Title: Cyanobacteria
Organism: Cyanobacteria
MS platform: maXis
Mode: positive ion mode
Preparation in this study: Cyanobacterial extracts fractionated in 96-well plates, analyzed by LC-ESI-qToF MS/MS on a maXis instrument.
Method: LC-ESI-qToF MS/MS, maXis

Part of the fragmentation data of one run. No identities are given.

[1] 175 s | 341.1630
341.1584	100
339.1448	42
235.0975	20
153.0552	17
221.1276	16
224.1040	13
321.1592	13
168.0790	11
125.0699	11
144.0807	11
203.0636	10
152.0406	10
174.9881	10
225.1072	10
273.1174	10
195.1414	10
195.1109	9
147.0511	9
223.0938	9
257.9886	9
268.1341	9
140.9846	9
196.1158	9
174.0851	9
182.0858	9
207.1034	9
220.1154	9
262.0420	9

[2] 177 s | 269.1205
267.1221	100
223.0984	31
171.0472	27
193.0806	26
125.0584	25
242.0846	25
192.0702	24
191.0656	22
169.0755	20
155.1088	20
197.0562	17
223.9768	17
225.1131	17
175.1171	16
220.1035	16
229.0812	15
233.2299	15
169.0939	15
241.1073	15
251.2049	15
267.0043	15
114.1218	15
149.0661	14
169.0496	14
173.0609	14
224.0954	14
267.1580	14
107.0009	14

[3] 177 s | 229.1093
227.0880	100
155.0693	62
183.0691	36
112.0518	36
156.0755	29
227.1223	27
95.0480	22
163.9697	21
145.9334	20
176.1775	19
168.0831	19
185.0760	18
142.9434	18
169.0781	17
196.9919	17
191.1087	17
212.8821	17
111.0470	17
143.0648	16
211.0883	16
167.0732	16
174.1387	16
140.9420	15
193.1973	15
97.1034	15
125.0651	14
109.1009	14
133.0686	14

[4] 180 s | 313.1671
313.1629	100
311.1497	25
195.1011	21
235.0617	12
223.0947	11
169.0874	10
181.0824	10
283.1144	9
141.9220	8
225.1076	8
152.0733	8
311.1126	8
209.0834	7
148.0829	7
193.0970	7
244.2137	7
135.0797	7
224.1061	7
137.0580	7
239.1301	7
184.0840	6
167.0688	6
163.0711	6
195.1839	6
131.0923	6
197.0750	6
158.9723	6
214.9723	6

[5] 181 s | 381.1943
381.1902	100
365.1955	49
349.1997	42
168.0772	19
169.0859	14
153.0539	11
366.1989	10
350.2087	10
379.1768	10
363.1764	10
223.0980	9
155.0716	9
364.2156	8
347.1855	8
135.0820	8
305.1728	8
154.0651	8
267.1225	8
251.1282	7
271.1701	7
197.0801	7
224.0983	6
319.1532	6
107.0514	6
105.0743	6
121.1015	6
147.0832	6
291.1571	6

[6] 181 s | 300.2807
300.2780	100
140.1432	14
298.1356	6
113.0588	6
220.1001	6
209.1534	6
292.7152	5
263.7368	5
291.7727	5
168.0783	4
171.1235	4
217.9561	4
257.2530	4
261.3302	4
294.9157	4
179.1003	4
176.8067	4
225.1130	4
147.0800	4
170.9491	4
209.0257	4
266.1105	4
119.0862	4
154.0595	4
238.0263	4
261.2047	4
264.7325	4
100.1193	4

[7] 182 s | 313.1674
313.1639	100
311.1492	38
235.0564	17
195.1016	16
163.0760	14
225.1122	13
223.0936	11
183.0658	10
155.0691	10
115.0421	10
233.0310	10
219.1006	9
169.0800	9
164.1200	8
193.1307	7
235.0964	7
297.1116	7
125.0605	7
168.0824	7
177.0820	7
116.0476	7
181.0895	7
147.0872	7
186.9983	7
200.0653	7
153.0558	7
154.9700	7
214.1034	7

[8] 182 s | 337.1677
337.1634	100
300.2765	35
335.1472	33
168.0764	18
300.7812	18
197.0780	17
243.1404	12
289.1168	10
181.0840	10
257.1206	10
179.9621	9
156.9884	8
157.1131	8
95.0588	8
173.0975	8
303.1261	8
298.6978	8
139.0415	8
166.0969	8
125.0594	8
191.9984	8
262.1191	7
167.0782	7
142.0760	7
300.7411	7
195.0912	7
253.1140	7
261.1028	7

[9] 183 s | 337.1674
337.1637	100
335.1488	43
303.1246	34
261.1127	18
223.0960	18
335.1821	17
163.0759	14
153.0534	13
181.0864	13
197.0790	12
154.0621	12
183.0621	12
335.1125	11
165.0896	10
169.0790	10
139.0065	10
221.1167	9
299.0765	9
189.1301	9
261.0717	9
161.0948	9
197.0506	9
168.0797	8
269.0442	8
251.0949	8
226.1176	8
191.1088	8
189.0926	8

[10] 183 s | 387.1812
387.1778	100
385.1893	26
385.1506	25
153.0977	13
366.1966	13
223.0960	12
160.0960	12
183.0647	12
121.0315	11
180.0771	11
354.1682	11
124.0896	10
205.1336	10
306.1882	10
188.0532	10
245.8962	10
348.1466	10
132.0786	9
315.0770	9
105.0683	9
129.0743	9
321.1308	9
197.1233	9
367.2152	9
262.1354	9
141.1004	9
187.0447	9
214.9461	9

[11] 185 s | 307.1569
307.1559	100
169.0836	38
305.1441	30
139.0724	23
291.1586	20
154.0655	17
168.0804	16
287.1573	12
153.0549	11
227.0522	10
237.1287	10
276.9063	10
125.0614	10
289.1507	10
134.1083	10
121.0161	9
181.0183	9
237.0723	9
239.1278	9
257.1207	9
214.1209	9
229.0962	9
157.0632	9
175.1460	9
170.0890	8
241.0640	8
149.0611	8
173.0818	8

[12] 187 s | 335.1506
335.1472	100
223.0975	16
333.1319	15
168.0809	11
209.0832	11
110.0738	9
105.0702	8
163.0768	8
224.0966	8
273.1500	8
205.0849	8
148.0277	7
201.1055	7
301.1346	7
170.0238	7
211.1055	7
133.1029	7
151.0750	7
184.1243	7
221.1179	7
280.1914	7
219.0446	7
173.1026	7
265.1462	7
131.0853	7
161.0939	7
291.0795	7
259.0571	6

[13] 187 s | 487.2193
487.2160	100
267.1194	10
413.2690	9
485.1890	8
485.2317	7
119.0861	6
251.0990	6
313.1119	5
319.8463	5
460.9906	5
471.1481	5
147.1427	5
234.9441	5
395.1129	5
407.1912	5
136.0769	5
249.1085	5
286.8403	5
281.1418	5
431.1987	5
179.0713	5
240.0294	5
399.1664	5
452.2659	5
296.1268	4
343.2578	4
414.2936	4
484.1408	4

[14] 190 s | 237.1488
237.1464	100
235.1296	16
235.0920	8
177.0926	7
176.0163	6
168.0793	6
119.0861	6
192.9427	6
235.0408	6
175.0406	6
172.9927	5
93.9443	5
134.9763	5
143.0829	5
179.0680	5
153.0506	5
131.0854	4
188.0230	4
189.0862	4
109.0613	4
169.0883	4
181.1361	4
137.0748	4
218.0413	4
221.1470	4
135.0411	4
193.0173	4
197.9819	4

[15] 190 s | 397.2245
365.1963	100
169.0862	19
366.2005	19
397.2239	19
395.2024	16
223.0953	14
168.0776	13
395.2386	12
395.1751	10
267.1248	9
347.1814	9
191.0716	7
348.1812	7
153.0562	6
363.1831	6
163.0778	6
123.1178	6
379.1794	6
149.0604	6
179.1072	5
330.1799	5
125.0595	5
227.1272	5
249.1138	5
379.2185	5
183.0672	5
207.1022	5
155.0670	4

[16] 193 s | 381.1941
347.1859	100
381.1919	52
251.1287	44
349.1995	42
379.1745	41
348.1892	28
379.2094	26
305.1767	22
223.0969	20
363.2177	17
252.1291	15
351.2149	14
307.1888	13
273.1480	12
331.1919	11
95.0490	11
161.0947	11
317.1381	10
253.1419	9
333.2053	9
352.2236	9
168.0776	9
306.1786	9
350.2022	9
365.2272	9
179.0692	8
363.1825	8
175.0773	8

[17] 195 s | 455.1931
455.1868	100
453.2067	22
386.2728	13
425.2198	13
350.1206	12
271.0616	12
111.0413	11
123.0431	10
153.0519	10
249.1522	10
264.1269	10
51.9041	10
121.1014	10
315.1894	10
276.1315	9
331.1857	9
225.1067	9
314.0455	9
337.1635	9
375.2010	9
377.2432	9
306.1075	9
363.0755	9
383.2004	9
443.1833	9
337.1342	9
323.1470	8
324.0851	8

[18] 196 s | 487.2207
487.2167	100
413.2663	2
485.2300	2
485.2908	1
430.2913	1
470.2805	1
412.2806	1
305.2057	1
219.1033	1
485.1802	1
471.2962	1
476.7796	1
395.1323	1
485.1335	1
431.2988	1
177.1216	1
372.0425	1
168.0771	1
417.6796	1
449.1489	1
469.1194	1
373.2758	1

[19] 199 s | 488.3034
488.2980	100
413.2580	14
485.2058	14
486.2811	13
203.1003	10
120.0917	10
470.2845	10
210.1465	9
390.1477	9
146.1088	9
178.1404	8
184.0703	8
289.1830	8
445.0377	8
309.2113	8
457.1217	8
277.1414	7
299.1726	7
331.1570	7
365.0811	7
370.2369	7
393.1622	7
469.1468	7
180.0769	7
378.6520	7
453.1358	7
471.2776	7
132.9285	7

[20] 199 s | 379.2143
379.2101	100
305.1749	69
347.1871	45
168.0789	34
349.1980	32
315.1617	32
179.0740	29
223.0966	29
377.1566	24
224.1002	24
133.0983	23
153.0574	20
377.1923	20
125.0594	20
163.0729	19
157.0981	17
267.1375	17
203.1031	16
251.1287	16
291.1607	16
349.1609	16
155.0707	16
191.1031	15
363.2189	15
317.1354	15
189.0896	15
330.1726	14
348.1537	14

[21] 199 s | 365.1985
365.1942	100
363.1809	33
363.1449	26
347.1862	25
168.0760	15
363.2149	13
139.0726	13
220.9309	12
175.1126	12
205.0821	12
329.1716	12
223.0988	11
283.0070	10
181.0834	9
199.0961	9
133.1063	9
132.0945	8
252.1618	8
194.0862	8
172.9665	8
305.1758	8
225.1141	8
275.1306	8
145.0988	8
221.1228	8
251.1289	8
257.2025	8
345.1723	8

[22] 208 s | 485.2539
485.2505	100
483.2190	40
482.2798	20
483.2814	15
235.1483	13
251.1164	13
467.1155	11
457.7992	11
333.1627	10
243.1009	10
427.0505	10
197.0834	10
429.3487	10
416.1434	9
123.0834	9
349.0600	9
137.0863	9
481.2412	9
405.2652	9
181.0903	8
241.0849	8
469.2295	8
462.1874	8
139.0742	8
147.1136	8
262.0672	8
109.0611	8
190.0944	8

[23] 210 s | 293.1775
293.1749	100
291.1600	41
291.1895	7
175.1125	7
215.1453	7
233.1567	6
168.0818	5
263.1223	5
125.0616	4
167.0687	4
105.0682	4
217.1135	4
191.1445	4
275.1988	4
211.0882	4
135.0804	4
120.0917	3
174.1018	3
169.0779	3
173.0954	3
211.0477	3
214.1197	3
247.1208	3
110.9001	3
205.0507	3
244.1108	3
107.0884	3
153.0926	3

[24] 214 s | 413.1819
413.1789	100
411.1983	9
223.0930	8
379.2100	7
319.1491	6
267.1223	5
197.0788	5
401.1732	5
410.2241	5
179.1060	5
153.0533	5
311.1488	5
411.2414	4
287.1202	4
365.1903	4
153.0927	4
303.6960	4
255.1256	4
317.1185	4
147.0752	4
304.1366	4
354.6569	4
375.3518	4
392.1947	4
253.1425	4
160.0934	3
315.1191	3
115.0741	3

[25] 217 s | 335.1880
335.1844	100
333.1712	53
181.0871	24
333.1328	21
175.0721	17
218.0969	14
204.1122	13
224.1015	13
221.1113	13
189.0942	12
298.9762	11
165.0237	11
84.9841	11
143.0693	10
154.9897	10
206.9187	10
145.1480	10
117.0630	10
182.0847	10
222.0860	10
153.0545	10
287.1907	10
145.1056	9
201.8738	9
289.2113	9
262.1447	9
223.1081	9
233.1505	9

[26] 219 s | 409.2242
407.2029	100
345.1709	48
155.0667	43
243.1263	41
201.1632	37
236.1631	35
125.0962	34
96.1057	31
150.0665	31
389.1972	31
391.9388	31
131.0787	30
214.1181	30
252.1241	30
115.0742	29
168.0754	29
123.0910	29
241.1472	29
205.0680	28
246.0834	28
312.1550	28
327.1240	28
221.1205	27
223.0930	27
240.1284	27
242.0196	27
285.1139	27
345.0895	27

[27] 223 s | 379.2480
379.2460	100
377.2312	54
377.1972	28
223.1037	10
349.1986	10
138.0974	9
195.1191	8
347.1847	8
300.0444	8
377.1520	8
295.9934	7
217.9503	7
249.1140	7
193.1225	7
349.1693	7
175.1118	7
117.0576	7
158.1077	7
179.0368	7
235.0541	7
235.1029	7
373.1649	7
168.0754	7
231.1100	7
355.1219	6
307.0768	6
307.1640	6
313.1674	6

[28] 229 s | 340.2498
340.2461	100
275.2002	44
321.2422	26
107.0874	16
193.1225	15
322.2516	15
303.2258	15
163.1119	13
264.1965	13
125.0583	12
295.1209	12
229.2017	11
338.2009	11
131.0854	11
257.1880	11
159.1261	10
149.0916	10
265.1537	9
167.0525	9
194.1223	9
277.2178	9
151.0776	9
231.1100	9
312.2463	9
181.1308	9
133.0525	8
317.6611	8
95.0491	8

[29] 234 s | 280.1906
280.1891	100
203.1030	10
137.0609	8
162.1347	8
162.9831	7
243.1013	7
190.9326	7
133.0318	6
199.0645	6
235.1334	6
212.9953	6
199.0252	6
265.1829	6
135.1168	6
277.0654	6
106.0744	6
204.0290	6
273.1370	6
164.9881	5
220.8867	5
263.1837	5
274.9326	5
122.0672	5
162.0663	5
200.1612	5
205.1312	5
88.9655	5
182.1206	5

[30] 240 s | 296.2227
296.2191	100
239.2346	11
220.1329	9
154.0818	8
257.9788	8
291.0966	8
258.1802	8
105.0315	8
221.1535	8
262.1546	8
111.0470	7
187.1265	7
142.0239	7
286.1834	7
256.2745	7
111.9780	7
249.1431	7
249.1840	7
230.9829	7
258.0267	7
126.0485	7
220.9352	7
223.1256	7
227.9558	7
234.9594	7
85.8746	6
137.0585	6
239.9648	6

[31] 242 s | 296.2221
296.2201	100
162.9848	7
268.2415	7
214.0423	7
270.9506	6
239.2069	6
284.1131	6
231.0404	6
254.1347	6
116.0627	5
140.1162	5
163.0763	5
226.9531	5
279.2262	5
169.1272	5
113.0188	5
140.0267	5
156.0720	5
205.0109	5
228.0610	5
253.1774	5
266.2112	5
165.1620	5
219.1065	4
270.0275	4
286.1228	4
257.2417	4
275.9864	4

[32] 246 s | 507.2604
507.2568	100
505.2649	11
347.2150	8
348.2169	8
235.1272	6
253.0995	5
505.2981	5
249.1179	4
475.2656	4
99.0904	4
222.2701	4
126.1043	4
262.1559	4
304.1261	4
160.1286	3
301.1830	3
321.2039	3
338.1111	3
190.0645	3
505.2203	3
429.2514	3
505.1393	3
251.1451	3
364.2829	3
377.1122	3
332.2046	3
376.1542	3
135.0806	3

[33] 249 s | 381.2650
381.2610	100
379.2329	33
379.2155	20
321.1609	8
361.2349	7
337.9023	7
221.9822	6
358.2413	6
282.9666	6
175.0300	6
315.1824	6
314.1444	6
211.0562	6
107.9748	6
179.0766	6
249.1178	6
352.8671	5
128.9520	5
145.0952	5
198.1358	5
241.1314	5
133.1097	5
281.1816	5
332.2915	5
343.2384	5
169.0907	5
187.1097	5
207.1086	5

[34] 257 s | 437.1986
437.1947	100
250.1195	27
221.1155	10
168.0754	10
251.1229	10
204.1199	8
336.1379	8
257.1867	6
435.2212	6
171.9864	6
301.1728	6
379.2671	6
161.0973	5
194.1112	5
388.1612	5
185.1765	5
236.0989	5
273.1173	5
403.2411	5
419.9735	5
169.0860	5
181.0960	5
240.0975	5
268.1014	5
281.0919	5
155.0072	5
197.0743	5
363.0458	5

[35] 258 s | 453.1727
453.1671	100
451.1018	14
197.0786	12
451.2304	9
263.1247	7
275.1971	6
321.1796	6
233.1147	6
331.1903	5
274.1317	5
251.1500	5
211.0626	5
277.1619	5
279.1635	5
95.0492	4
303.1938	4
340.9356	4
379.2028	4
239.1284	4
317.1942	4
378.1417	4
264.1601	4
383.1587	4
383.2133	4
309.1525	4
171.9971	4
183.0729	4
296.1172	4

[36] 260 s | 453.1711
453.1681	100
451.2446	11
451.0986	10
209.1254	6
249.1403	6
228.1274	6
160.0841	5
381.2286	5
155.0743	5
335.1354	5
370.8773	5
309.2013	5
334.1342	5
395.2163	5
425.2151	5
421.2842	5
224.1110	4
279.1368	4
320.1565	4
416.2867	4
190.0934	4
204.1116	4
213.0711	4
296.9704	4
137.0657	4
269.1586	4
321.1509	4
234.1093	4

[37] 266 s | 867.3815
453.1673	100
454.1680	38
455.1691	20
437.1904	16
438.1939	12
453.2758	7
455.1040	7
272.0493	6
386.8799	6
295.1038	5
456.1746	5
799.7057	5
164.9779	5
483.2831	5
456.7378	5
454.2552	5
697.1077	5
747.7878	5
339.8592	5
450.7231	4

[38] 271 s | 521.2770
521.2730	100
491.2701	12
362.2079	12
446.1696	11
519.2989	11
185.0139	10
444.1325	10
457.1823	10
477.2201	10
518.3063	10
479.8062	9
183.0762	9
395.1840	9
463.0183	9
480.4735	9
296.2330	9
348.2502	8
437.2164	8
510.6833	8
171.1181	8
307.1254	8
113.0018	8
137.1354	8
145.1049	8
265.1503	8
366.8249	8
184.0730	8
200.0709	8

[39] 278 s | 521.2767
521.2732	100
519.2894	8
361.2364	6
251.1351	4
421.7618	3
519.7232	3
243.0423	3
519.2549	3
498.5096	3
446.2352	3
516.5564	3
157.0981	2
455.1378	2
211.1547	2
281.1685	2
165.1088	2
166.0251	2
267.1440	2
150.9846	2
177.0874	2
315.1650	2
345.1655	2
368.6914	2
133.0928	2
183.0699	2
278.2102	2
404.8692	2
441.4797	2

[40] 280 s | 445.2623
413.2322	100
445.2562	55
414.2360	48
169.0832	17
173.0959	10
205.1230	10
415.2311	9
443.2457	9
269.1268	9
387.2128	9
279.1531	9
147.0825	9
193.1004	9
267.9124	8
290.9541	8
165.0955	8
335.2130	8
179.0715	8
381.2135	8
443.4313	8
422.2239	8
222.1367	8
355.1991	7
385.0344	7
413.0237	7
296.9805	7
410.1447	7
115.0571	7

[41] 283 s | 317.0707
317.0679	100
187.0213	11
153.0344	9
315.2270	7
315.1953	7
237.1499	6
227.0610	5
287.7408	5
161.0946	5
181.1038	5
204.1383	5
105.0314	4
258.0137	4
186.0196	4
277.8773	4
121.0620	4
240.9893	4
249.1806	4
233.0381	4
259.0154	4
198.1526	4
261.2239	4
145.0977	4
195.0577	4
275.1601	4
201.0856	4
206.0522	4
217.1339	4

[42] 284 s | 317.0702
317.0673	100
153.0327	9
315.1588	8
315.2307	7
187.0231	6
223.1551	6
285.0698	6
273.1858	5
274.1870	5
237.1413	5
278.1262	5
192.9508	5
260.1152	5
177.0554	5
260.9344	5
150.0394	4
72.9822	4
115.0335	4
155.0491	4
260.8991	4
170.1509	4
299.1311	4
314.3138	4
185.1357	4
288.1461	4
297.1825	4
134.9809	4
188.0255	4

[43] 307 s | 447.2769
415.2486	100
416.2523	30
445.2220	14
445.2657	12
417.2662	11
250.1277	11
447.2718	10
105.0704	10
238.1064	10
409.7259	9
223.1020	9
255.1767	9
429.2549	9
293.1243	9
324.6593	9
171.0820	8
386.2111	8
236.0898	8
302.1824	8
390.8325	8
374.2001	8
307.9216	8
333.1598	8
429.7163	8
445.3700	8
352.3222	7
363.0195	7
322.0967	7

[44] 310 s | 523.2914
523.2847	100
363.2508	12
521.2667	12
169.0936	10
458.1921	10
456.4938	9
171.0663	8
479.2315	8
319.2264	8
357.1240	8
444.7317	8
343.1180	8
363.1939	8
442.5225	8
277.0920	8
166.0560	7
194.0694	7
197.0981	7
247.0805	7
260.1189	7
385.7731	7
154.0597	7
225.0773	7
371.0650	7
403.0334	7
448.2223	7
510.0005	7
212.1191	7

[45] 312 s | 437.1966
437.1919	100
204.1151	24
145.0999	16
222.1267	12
144.0925	12
338.1842	12
321.2110	12
435.2325	10
159.0901	9
359.1953	8
201.1421	8
391.2098	7
251.0914	7
176.1219	7
285.1136	7
205.1220	7
381.6945	7
191.1063	6
331.1932	6
320.1987	6
337.1222	6
369.2265	6
160.9532	6
183.0591	6
241.1223	6
319.0636	6
335.1835	6
358.8822	6

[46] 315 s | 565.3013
565.2980	100
361.2319	19
362.2343	11
309.0887	7
562.1683	6
488.9918	6
349.2350	5
461.9823	5
265.1048	5
347.1923	5
548.6595	5
277.1578	5
501.0898	5
223.0966	5
387.0871	5
334.0746	5
514.6759	5
139.0344	5
309.1307	5
312.1651	4
372.1886	4
563.2506	4
261.1563	4
335.1821	4
363.2085	4
425.0788	4
545.5172	4
190.0561	4

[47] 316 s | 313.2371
313.2353	100
311.1969	16
310.2167	14
235.1303	12
247.1050	11
276.9229	11
168.8787	10
175.0907	9
269.1550	9
118.9863	8
212.9256	8
217.9884	8
234.0999	8
242.1309	8
271.9232	8
292.1604	8
207.0306	8
234.9411	8
159.9977	8
228.1001	8
311.1410	8
154.0941	8
279.2357	8
311.0972	8
97.0092	7
158.9646	7
168.1424	7
180.1036	7

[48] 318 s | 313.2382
313.2347	100
311.1860	10
193.0587	8
92.0594	7
303.1861	7
212.0927	7
269.1940	7
156.1416	7
311.2473	7
276.9393	6
217.1545	6
219.0740	6
279.1928	6
281.1650	6
218.0000	6
294.0890	6
295.0078	6
278.8902	6
294.0651	6
250.9337	5
95.0878	5
122.0979	5
129.8418	5
150.9747	5
205.8723	5
243.9397	5
254.0996	5
105.0682	5

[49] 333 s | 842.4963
842.4894	100
723.4319	5
780.4908	4
586.3391	4
724.4235	3
704.3933	2
824.4750	2
684.7399	2
763.7700	2
477.2679	2
707.7098	2
449.2674	2
723.2123	2
185.1412	2
287.9267	2
650.3050	2
730.6929	2
419.0397	2
448.2428	2
597.2183	2
628.3690	2
826.6066	2
713.0358	2
511.0567	2
668.8339	2
671.8123	2
286.0049	2
726.7064	2

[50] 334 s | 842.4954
842.4879	100
723.4250	2
824.4783	2
724.4274	2
704.3858	2
781.4895	2
798.4655	2
628.3466	2
448.2283	2
746.7816	2
468.7841	1
826.5250	1
688.4485	1
742.4530	1
340.0978	1
348.0909	1
678.5620	1
840.4727	1
245.1663	1
190.8145	1
780.4812	1
807.3282	1
442.8784	1
304.1649	1
430.9305	1
789.4616	1
506.2452	1
713.2598	1

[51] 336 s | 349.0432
186.0160	100
349.0413	85
188.0121	28
153.0583	7
182.0643	6
173.1290	6
153.0361	6
161.1353	6
298.7221	6
191.9323	6
257.0687	6
142.0643	6
223.1317	6
283.1647	6
203.1742	5
204.0319	5
325.0467	5
271.1507	5
303.9044	5
308.0333	5
315.0558	5
315.1547	5
315.2001	5
187.1209	5
209.1209	5
215.1854	5
183.0593	5
331.2154	5
